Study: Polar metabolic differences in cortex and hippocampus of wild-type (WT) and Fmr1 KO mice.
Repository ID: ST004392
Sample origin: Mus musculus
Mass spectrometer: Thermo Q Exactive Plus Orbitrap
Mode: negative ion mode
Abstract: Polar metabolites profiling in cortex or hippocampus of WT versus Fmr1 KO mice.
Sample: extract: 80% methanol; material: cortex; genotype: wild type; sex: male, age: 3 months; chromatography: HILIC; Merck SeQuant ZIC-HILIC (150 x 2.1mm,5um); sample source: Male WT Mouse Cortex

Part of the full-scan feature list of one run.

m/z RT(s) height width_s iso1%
298.113 495 3.4e5 9 -
195.050 496 1.7e6 31 -
129.018 496 8.5e5 14 -
88.039 498 3.2e7 7 4
93.033 498 1.4e6 11 -
333.050 500 6.0e5 10 -
145.061 501 5.4e7 16 6
188.056 501 8.6e6 14 8
127.050 501 5.8e6 16 6
176.027 501 1.1e6 6 -
231.062 501 1.0e6 12 -
109.040 501 4.7e5 16 -
146.058 501 4.5e5 14 -
144.066 501 3.8e5 16 -
121.028 501 3.7e5 133 -
167.043 501 3.7e5 13 -
471.071 501 4.1e6 11 14
79.956 502 3.5e6 7 -
93.033 502 1.3e6 4 -
261.073 502 4.6e5 11 13
115.002 504 2.7e6 6 -
787.118 504 3.1e5 11 26
161.045 505 1.6e6 18 7
131.045 505 3.9e5 18 -
87.007 508 2.7e6 10 -
94.979 508 2.3e6 6 -
157.122 508 9.9e5 244 -
359.043 509 1.2e7 14 13
124.001 509 1.8e6 10 -
124.002 509 1.5e6 6 -
175.016 509 1.0e6 10 -
174.016 509 9.1e5 20 -
124.000 509 5.7e5 14 -
123.998 509 4.5e5 6 -
93.972 509 4.5e5 17 -
175.013 509 3.4e5 11 -
175.000 509 3.2e5 8 -
124.019 509 3.1e5 13 -
358.047 509 3.0e6 14 -
79.956 511 6.5e6 8 -
89.023 511 5.3e6 6 -
124.010 511 1.7e6 11 -
102.055 511 1.3e6 13 -
175.030 511 9.9e5 16 -
106.040 511 7.0e5 6 -
106.980 511 6.3e5 13 -
501.047 511 5.2e5 10 -
123.961 511 5.0e5 6 -
78.958 511 4.9e5 6 -
81.952 511 3.7e5 20 -
749.082 512 4.5e5 11 -
624.067 512 9.7e5 10 17
271.004 512 7.8e5 20 -
374.037 512 5.9e5 11 -
124.006 513 2.3e8 20 0
175.024 513 1.6e8 16 7
249.022 513 8.0e6 14 4
115.003 513 7.4e6 10 -
125.010 513 5.2e6 18 -
300.040 513 4.3e6 16 8
87.007 513 3.8e6 11 4
499.052 513 2.9e6 11 12
125.006 513 1.8e6 20 -
351.057 513 1.2e6 11 16
149.986 513 1.0e6 17 -
71.013 513 4.4e5 18 -
113.023 513 3.7e5 18 -
114.019 515 1.5e6 6 -
125.003 515 8.1e5 21 -
278.999 515 3.3e5 14 -
116.006 516 3.6e5 14 -
431.091 518 6.2e6 23 14
114.019 519 3.8e6 6 -
124.011 519 1.2e6 10 -
350.073 519 1.1e6 14 14
124.013 519 4.7e5 16 -
94.979 520 2.3e6 7 -
174.114 520 3.7e5 6 -
93.033 522 1.4e6 7 9
225.099 522 1.1e6 21 -
152.534 522 5.0e5 21 -
173.965 522 4.7e5 8 -
88.039 523 7.5e6 10 -
89.023 523 6.2e6 4 -
124.002 523 5.5e5 7 -
288.066 523 3.2e5 19 17
306.077 526 3.9e7 24 10
272.089 526 1.0e6 24 15
173.965 526 5.6e5 8 -
134.046 526 5.0e5 76 -
174.055 526 4.5e5 10 -
114.018 528 7.4e6 8 -
112.039 528 2.6e6 10 -
78.958 528 2.5e6 14 -
174.031 528 2.3e6 10 -
110.984 528 1.2e6 27 -
174.025 528 6.8e5 16 -
174.064 528 5.4e5 8 -
174.017 529 1.3e6 10 -
174.061 529 6.3e5 8 -
